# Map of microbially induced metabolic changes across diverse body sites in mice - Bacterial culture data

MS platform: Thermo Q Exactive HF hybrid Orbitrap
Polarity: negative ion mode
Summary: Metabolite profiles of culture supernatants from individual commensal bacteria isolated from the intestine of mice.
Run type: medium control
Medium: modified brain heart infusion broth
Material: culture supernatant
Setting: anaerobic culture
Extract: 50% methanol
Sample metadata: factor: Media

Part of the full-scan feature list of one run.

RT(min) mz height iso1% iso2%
5.91 170.870 1.4e4 - -
5.91 429.161 1.2e4 - -
5.92 356.145 7.5e4 16 -
5.92 87.024 4.9e4 - -
5.92 222.909 4.9e4 - -
5.92 186.933 3.4e4 - -
5.92 235.886 2.8e4 - -
5.92 245.915 1.9e4 - -
5.92 178.919 1.8e4 - -
5.92 227.959 1.5e4 - -
5.92 126.880 1.4e4 - -
5.92 94.995 1.3e4 - -
5.93 185.949 1.9e4 - -
5.93 224.906 1.4e4 - -
5.93 332.980 1.3e4 - -
5.94 634.268 1.7e4 - -
5.96 439.218 1.9e4 - -
5.96 269.130 1.2e4 - -
5.97 337.150 9.9e4 17 -
5.97 471.259 9.3e4 28 -
5.97 295.140 8.7e4 12 -
5.97 300.925 5.7e4 - -
5.97 144.959 5.0e4 - -
5.97 215.066 2.5e4 - -
5.97 285.111 1.8e4 - -
5.97 92.929 1.4e4 - -
5.97 342.129 1.3e4 - -
5.98 516.181 4.0e4 25 -
5.98 334.150 2.9e4 - -
5.98 430.027 2.8e4 - -
5.98 368.912 1.7e4 - -
5.98 482.260 1.6e4 - -
5.99 242.077 8.9e4 9 -
5.99 129.019 7.9e4 - -
5.99 288.082 5.3e4 12 -
5.99 228.061 5.1e4 - -
5.99 173.008 4.8e4 - -
5.99 87.024 3.6e4 - -
5.99 85.029 2.3e4 - -
5.99 362.134 2.0e4 - -
5.99 145.941 1.8e4 - -
5.99 243.097 1.7e4 - -
5.99 233.941 1.5e4 - -
5.99 338.857 1.3e4 - -
6.01 463.179 3.1e4 - -
6.01 314.134 2.7e4 - -
6.03 327.129 8.6e4 15 -
6.03 136.909 2.8e4 - -
6.03 186.113 1.5e4 - -
6.04 180.899 5.8e4 - -
6.04 336.857 3.4e4 - -
6.04 163.060 3.0e4 - -
6.04 182.896 1.8e4 - -
6.04 465.158 1.8e4 - -
6.04 345.141 1.7e4 - -
6.04 493.262 1.3e4 - -
6.04 404.144 1.3e4 - -
6.04 360.122 1.2e4 - -
6.05 136.862 8.2e4 - -
6.05 235.925 5.1e4 - -
6.05 98.971 2.3e4 - -
6.05 104.035 2.0e4 - -
6.05 253.082 1.5e4 - -
6.05 387.285 1.4e4 - -
6.05 112.963 1.3e4 - -
6.05 259.056 1.2e4 - -
6.07 355.161 5.0e4 13 -
6.07 553.121 3.2e4 18 -
6.07 360.194 3.0e4 22 -
6.07 543.166 2.1e4 22 -
6.07 559.140 1.5e4 - -
6.07 240.910 1.5e4 - -
6.08 454.194 1.4e4 - -
6.09 491.153 5.7e4 25 -
6.10 144.943 6.3e4 - -
6.10 337.136 2.3e4 - -
6.10 341.226 1.6e4 - -
6.10 468.244 1.4e4 - -
6.11 116.928 6.8e4 - -
6.11 170.969 6.4e4 - -
6.11 369.176 4.3e4 - -
6.11 256.081 4.0e4 11 -
6.11 311.100 2.7e4 - -
6.11 378.126 2.5e4 - -
6.11 147.938 2.2e4 - -
6.11 147.941 2.0e4 - -
6.11 327.063 2.0e4 - -
6.11 396.212 1.5e4 - -
6.13 188.932 1.0e5 - -
6.13 191.931 4.4e4 - -
6.13 112.963 1.7e4 - -
6.14 340.222 9.1e4 - -
6.14 302.149 3.4e4 - -
6.14 414.064 3.2e4 - -
6.14 388.117 3.0e4 - -
6.14 362.134 1.8e4 - -
6.14 299.097 1.7e4 - -
6.15 293.149 4.6e4 - -
6.15 229.045 4.5e4 - -
6.15 259.128 1.3e4 - -
6.16 150.055 3.8e4 - -
6.16 295.111 3.0e4 - -
6.16 274.888 2.2e4 - -
6.16 192.932 1.7e4 - -
6.16 571.272 1.4e4 - -
6.17 314.207 6.7e4 - -
6.17 247.111 6.4e4 - -
6.17 426.836 1.5e4 - -
6.17 98.906 1.5e4 - -
6.19 394.171 2.4e4 - -
6.19 391.172 1.5e4 - -
6.19 384.212 1.3e4 - -
6.20 283.126 8.9e4 10 -
6.20 459.153 6.3e4 18 -
6.20 306.093 2.3e4 - -
6.20 352.161 2.2e4 - -
6.20 481.135 1.8e4 - -
6.20 299.100 1.5e4 - -
6.21 350.070 1.2e5 14 -
6.21 112.963 7.0e4 - -
6.21 366.044 2.2e4 - -
6.21 351.113 2.1e4 - -
6.21 434.031 1.7e4 - -
6.21 436.899 1.5e4 - -
6.21 408.210 1.3e4 - -
6.21 238.956 1.2e4 - -
6.21 303.133 1.2e4 - -
6.22 295.126 1.1e5 12 -
6.22 84.990 9.4e4 - -
6.22 253.043 5.2e4 - -
6.22 363.113 3.1e4 - -
6.22 273.071 2.3e4 - -
6.22 350.131 1.8e4 - -
6.22 431.100 1.4e4 - -
6.22 262.910 1.2e4 - -
6.23 329.114 6.9e4 12 -
6.23 306.943 4.8e4 - -
6.23 418.057 3.5e4 - -
6.23 191.928 3.5e4 - -
6.23 396.137 3.0e4 - -
6.23 397.101 2.0e4 - -
6.23 486.044 1.6e4 - -
6.23 321.030 1.5e4 - -
6.23 152.977 1.5e4 - -
6.23 449.148 1.4e4 - -
6.23 390.904 1.2e4 - -
6.24 342.875 6.2e4 - -
6.24 283.119 4.4e4 16 -
6.24 374.930 4.0e4 - -
6.24 267.091 3.0e4 - -
6.24 260.915 2.7e4 - -
6.24 256.919 2.0e4 - -
6.24 259.918 1.4e4 - -
6.25 293.149 8.1e4 15 -
6.25 129.975 3.2e4 - -
6.25 361.136 2.6e4 - -
6.25 634.322 2.5e4 28 -
6.25 394.194 2.3e4 - -
6.26 222.982 8.9e4 - -
6.26 123.911 4.1e4 - -
6.27 157.011 1.2e5 - -
6.27 121.912 1.2e5 - -
6.27 151.996 3.1e4 - -
6.29 113.007 8.3e4 - -
6.29 331.126 4.9e4 - -
6.29 399.113 2.2e4 - -
6.29 165.902 1.7e4 - -
6.30 84.990 9.3e4 - -
6.30 442.918 3.3e4 - -
6.30 328.902 2.9e4 - -
6.30 190.841 1.4e4 - -
6.31 314.134 3.9e4 - -
6.31 425.202 1.8e4 - -
6.31 327.902 1.3e4 - -
6.32 180.875 7.5e4 - -
6.32 510.904 3.0e4 - -
6.32 299.917 2.9e4 - -
6.32 219.983 1.4e4 - -
6.32 423.944 1.3e4 - -
6.33 112.977 2.8e4 - -
6.33 316.165 2.7e4 - -
6.33 344.217 1.5e4 - -
6.33 330.897 1.2e4 - -
6.34 426.944 6.8e4 13 -
6.34 249.031 2.6e4 - -
6.34 181.017 1.8e4 - -
6.34 332.999 1.2e4 - -
6.35 318.735 5.8e4 - -
6.35 490.272 3.2e4 - -
6.35 251.802 1.2e4 - -
6.36 358.957 1.2e5 - -
6.36 598.850 5.9e4 - -
6.36 562.918 3.2e4 - -
6.36 235.119 2.6e4 - -
6.36 331.001 2.3e4 - -
6.36 100.933 1.6e4 - -
6.36 423.944 1.6e4 - -
6.36 435.892 1.4e4 - -
6.36 464.876 1.3e4 - -
6.36 300.118 1.2e4 - -
6.37 469.897 6.1e4 37 -
6.37 386.938 5.3e4 - -
6.37 494.931 4.7e4 - -
6.37 192.928 3.3e4 - -
6.37 355.957 3.2e4 - -
6.37 392.893 3.1e4 - -
6.37 673.859 2.6e4 29 -
6.37 630.905 2.4e4 - -
6.37 402.911 2.4e4 - -
6.37 578.892 2.3e4 - -
6.37 334.924 2.2e4 - -
6.37 732.856 2.1e4 - -
6.37 706.849 1.9e4 - -
6.37 360.972 1.9e4 - -
6.37 424.935 1.9e4 - -
6.37 398.884 1.6e4 - -
6.37 606.873 1.6e4 - -
6.37 491.931 1.5e4 - -
6.37 112.665 1.4e4 - -
6.37 428.959 1.4e4 - -
6.38 724.869 1.0e5 16 -
6.38 279.108 1.0e5 - -
6.38 84.990 8.3e4 - -
6.38 422.936 3.3e4 - -
6.38 698.862 3.2e4 - -
6.38 657.885 3.2e4 28 -
6.38 180.927 2.0e4 - -
6.38 734.824 1.5e4 - -
6.38 698.892 1.5e4 - -
6.38 690.876 1.5e4 - -
6.38 748.830 1.5e4 - -
6.39 557.256 6.5e4 26 -
6.39 664.869 2.3e4 - -
6.39 234.100 2.0e4 - -
6.39 146.908 1.7e4 - -
6.39 578.865 1.4e4 - -
6.39 693.231 1.3e4 52 -
6.39 529.135 1.2e4 - -
6.39 579.238 1.2e4 - -
6.40 292.985 2.9e4 - -
6.41 530.863 9.5e4 - -
6.41 318.950 9.5e4 - -
6.41 490.273 4.7e4 15 -
6.41 442.892 4.6e4 - -
6.41 666.837 3.1e4 - -
6.41 625.244 2.8e4 31 -
6.41 526.852 2.6e4 - -
6.41 112.975 2.4e4 - -
6.41 553.859 1.6e4 - -
6.41 179.878 1.4e4 - -
6.41 317.052 1.3e4 - -
6.41 462.181 1.2e4 - -
6.42 688.830 8.9e4 - -
6.42 454.925 4.6e4 - -
6.42 369.176 3.9e4 28 -
6.42 159.868 3.8e4 - -
6.42 395.892 3.0e4 - -
6.42 113.989 2.9e4 - -
6.42 112.977 2.7e4 - -
6.42 287.970 2.6e4 - -
6.42 112.995 2.6e4 - -
6.42 622.840 2.0e4 - -
6.42 423.944 1.8e4 - -
6.42 674.853 1.7e4 - -
6.42 714.836 1.6e4 - -
6.43 740.843 9.8e4 12 -
6.43 334.918 8.4e4 - -
6.43 396.889 3.4e4 - -
6.43 196.022 2.3e4 - -
6.43 551.281 2.1e4 - -
6.43 367.904 2.1e4 - -
6.43 602.052 1.8e4 - -
6.43 348.118 1.7e4 - -
6.43 646.879 1.7e4 - -
6.43 437.163 1.7e4 - -
6.43 229.118 1.3e4 - -
6.44 510.878 2.4e4 - -
6.44 396.893 1.6e4 - -
6.44 179.879 1.2e4 - -
6.44 400.086 1.2e4 - -
6.45 470.892 6.4e4 - -
6.45 333.923 6.0e4 - -
6.45 182.873 3.6e4 - -
6.45 614.824 3.3e4 - -
6.45 554.853 2.9e4 - -
6.45 682.811 2.7e4 - -
6.45 266.937 1.7e4 - -
6.45 542.244 1.5e4 - -
6.45 594.840 1.4e4 - -
6.45 690.827 1.4e4 - -
6.45 689.833 1.2e4 - -
6.46 546.837 4.3e4 - -
6.46 636.816 2.8e4 - -
6.46 324.906 2.6e4 - -
6.46 179.883 1.8e4 - -
6.46 112.665 1.4e4 - -
6.46 113.307 1.3e4 - -
6.48 113.008 1.0e5 - -
6.48 266.931 7.2e4 - -
6.48 159.868 5.8e4 - -
6.48 192.928 4.3e4 - -
6.48 112.975 2.8e4 - -
6.48 112.995 2.5e4 - -
6.49 112.993 3.4e4 - -
6.49 306.155 2.0e4 - -
6.49 352.161 1.9e4 - -
6.49 680.842 1.2e4 - -
6.50 94.980 4.2e4 - -
6.50 112.977 4.0e4 - -
6.50 123.911 3.7e4 - -
6.50 420.072 3.5e4 - -
6.50 112.992 2.5e4 - -
6.50 162.967 1.7e4 - -
6.50 427.181 1.5e4 - -
6.51 466.077 6.0e4 - -
6.51 192.928 3.8e4 - -
6.51 350.892 3.1e4 - -
6.51 488.059 2.7e4 - -
6.51 704.804 2.7e4 - -
6.51 501.030 1.7e4 - -
6.51 569.017 1.5e4 - -
6.52 300.191 6.0e4 17 -
6.52 365.056 5.1e4 16 -
6.52 433.043 3.5e4 - -
6.52 486.866 3.2e4 - -
6.52 368.178 2.6e4 - -
6.52 226.799 1.9e4 - -
6.52 319.051 1.6e4 - -
6.52 550.038 1.6e4 - -
6.52 313.043 1.5e4 - -
6.53 112.979 2.9e4 - -
6.53 185.056 2.0e4 - -
6.53 347.121 1.9e4 - -
6.53 112.996 1.8e4 - -
6.53 112.940 1.6e4 - -
6.53 194.891 1.4e4 - -
6.53 190.841 1.3e4 - -
6.54 279.133 4.7e4 15 -
6.54 327.133 2.8e4 - -
6.54 534.064 2.5e4 - -
6.54 426.836 1.7e4 - -
6.54 282.905 1.6e4 - -
6.55 130.957 1.1e5 - -
6.55 432.855 2.9e4 - -
6.55 112.978 2.3e4 - -
6.55 352.085 2.3e4 - -
6.57 121.912 9.3e4 - -
6.58 84.990 1.0e5 - -
6.58 268.176 2.8e4 - -
6.58 355.160 2.7e4 - -
6.58 112.977 2.2e4 - -
6.58 198.944 2.2e4 - -
6.58 349.897 1.4e4 - -
6.58 630.798 1.3e4 - -
6.59 224.802 7.7e4 - -
6.59 179.055 6.2e4 - -
6.59 478.850 5.4e4 - -
6.59 568.829 4.1e4 - -
6.59 265.936 3.9e4 - -
6.59 112.993 3.1e4 - -
6.59 112.995 2.7e4 - -
6.59 414.064 2.6e4 - -
6.59 625.332 2.3e4 35 -
6.59 165.902 1.4e4 - -
6.60 280.907 1.0e5 - -
6.60 281.110 6.6e4 - -
6.60 192.928 4.5e4 - -
6.60 123.911 4.0e4 - -
6.60 500.842 3.0e4 - -
6.60 349.097 2.9e4 - -
6.60 256.092 2.8e4 - -
6.60 417.084 1.6e4 - -
6.60 314.182 1.5e4 - -
6.60 147.938 1.3e4 - -
6.61 410.862 1.1e5 - -
6.61 159.869 8.4e4 - -
6.61 112.975 2.5e4 - -
6.61 482.051 2.3e4 - -
6.61 556.046 1.7e4 - -
6.61 140.985 1.4e4 - -
6.61 98.906 1.2e4 - -
6.62 112.993 3.7e4 - -
6.62 364.868 2.0e4 - -
6.62 113.989 2.0e4 - -
6.62 228.797 1.4e4 - -
6.63 224.802 1.2e5 - -
6.63 329.110 4.0e4 - -
6.63 226.801 3.9e4 - -
6.63 112.995 1.8e4 - -
6.63 112.975 1.7e4 - -
6.63 315.098 1.6e4 - -
6.64 374.904 1.2e5 - -
6.64 308.915 1.1e5 - -
6.64 390.878 6.3e4 - -
6.64 144.967 6.1e4 - -
6.64 135.970 6.0e4 - -
6.64 324.888 4.4e4 - -
6.64 256.901 3.8e4 - -
6.64 316.873 3.6e4 - -
6.64 248.886 3.3e4 - -
